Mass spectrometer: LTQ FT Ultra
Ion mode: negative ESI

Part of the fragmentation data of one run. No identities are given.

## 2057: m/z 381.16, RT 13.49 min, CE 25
'337.08','100'

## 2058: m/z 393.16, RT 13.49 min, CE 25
'351.12','100'

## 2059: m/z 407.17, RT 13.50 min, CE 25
'365.08','100'

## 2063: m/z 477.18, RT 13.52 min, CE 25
'433.09','100'

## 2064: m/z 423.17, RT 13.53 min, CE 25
'379.09','100'

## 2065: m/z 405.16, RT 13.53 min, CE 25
'361.09','100'

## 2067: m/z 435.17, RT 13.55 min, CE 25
'391.15','100'

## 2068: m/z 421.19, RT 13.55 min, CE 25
'377.10','100'

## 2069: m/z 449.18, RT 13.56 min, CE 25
'407.09','100'

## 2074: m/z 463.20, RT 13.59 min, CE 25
'419.14','100'

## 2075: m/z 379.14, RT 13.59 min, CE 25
'335.10','100'

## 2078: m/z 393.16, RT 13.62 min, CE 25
'349.09','100'

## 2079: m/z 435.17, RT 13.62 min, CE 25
'393.05','100'

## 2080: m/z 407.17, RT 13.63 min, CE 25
'363.12','100'

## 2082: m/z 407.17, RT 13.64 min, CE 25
'365.06','100'

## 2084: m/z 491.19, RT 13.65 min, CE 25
'447.15','100'

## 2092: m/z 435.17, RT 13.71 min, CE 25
'391.11','100'

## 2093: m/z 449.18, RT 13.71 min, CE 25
'407.09','100'

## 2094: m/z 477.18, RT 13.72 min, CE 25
'433.13','100'

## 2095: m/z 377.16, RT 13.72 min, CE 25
'333.10','100'

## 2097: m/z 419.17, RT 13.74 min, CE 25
'377.12','100'

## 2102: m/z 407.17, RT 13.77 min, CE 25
'363.12','100'

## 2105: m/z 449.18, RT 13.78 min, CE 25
'405.07','100'

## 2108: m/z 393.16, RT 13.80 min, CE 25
'351.08','100'

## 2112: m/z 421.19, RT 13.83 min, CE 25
'379.10','100'

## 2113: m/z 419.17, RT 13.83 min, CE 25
'375.04','100'

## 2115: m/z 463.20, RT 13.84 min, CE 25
'419.03','100'

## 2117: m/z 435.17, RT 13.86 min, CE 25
'391.10','100'

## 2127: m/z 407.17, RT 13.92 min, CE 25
'363.12','100'

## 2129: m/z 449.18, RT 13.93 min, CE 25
'405.15','100'

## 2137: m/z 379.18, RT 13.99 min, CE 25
'335.13','100'

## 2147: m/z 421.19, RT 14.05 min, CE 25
'377.08','100'

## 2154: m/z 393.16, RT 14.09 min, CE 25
'349.02','100'

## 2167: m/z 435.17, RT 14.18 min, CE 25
'391.12','100'

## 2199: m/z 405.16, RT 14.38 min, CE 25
'361.07','100'

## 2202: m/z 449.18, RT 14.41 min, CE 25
'405.13','100'

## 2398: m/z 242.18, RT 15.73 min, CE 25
'181.09','84' '225.11','100'

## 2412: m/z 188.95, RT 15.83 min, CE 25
'144.85','100'

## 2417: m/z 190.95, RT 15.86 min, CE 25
'146.90','100'

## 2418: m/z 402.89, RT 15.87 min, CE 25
'248.85','100'

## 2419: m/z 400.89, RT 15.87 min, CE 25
'246.87','100'

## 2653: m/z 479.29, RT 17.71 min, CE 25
'411.29','100'

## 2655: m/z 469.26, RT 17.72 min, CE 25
'411.33','100'

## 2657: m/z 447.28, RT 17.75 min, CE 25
'411.23','100'

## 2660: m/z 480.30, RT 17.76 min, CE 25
'411.22','55' '412.26','100'

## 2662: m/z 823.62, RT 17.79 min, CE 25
'411.30','100'

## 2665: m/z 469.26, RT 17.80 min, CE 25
'411.32','100'

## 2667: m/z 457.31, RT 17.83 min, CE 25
'411.27','100'

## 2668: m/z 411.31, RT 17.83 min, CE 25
'347.21','100' '349.20','83'

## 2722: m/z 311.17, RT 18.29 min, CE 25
'311.13','100'

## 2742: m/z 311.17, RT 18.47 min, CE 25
'311.14','100'

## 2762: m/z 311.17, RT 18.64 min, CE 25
'311.12','100'

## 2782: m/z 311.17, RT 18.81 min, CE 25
'311.15','100'

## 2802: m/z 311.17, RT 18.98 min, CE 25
'311.13','100'

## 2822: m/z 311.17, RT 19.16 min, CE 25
'311.13','100'

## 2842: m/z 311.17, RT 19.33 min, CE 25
'311.03','100'

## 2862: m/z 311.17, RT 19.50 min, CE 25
'311.09','100'

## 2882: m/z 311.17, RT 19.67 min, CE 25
'311.11','100'

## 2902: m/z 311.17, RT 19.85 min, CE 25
'311.22','100'

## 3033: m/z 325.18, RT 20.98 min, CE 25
'325.12','100'
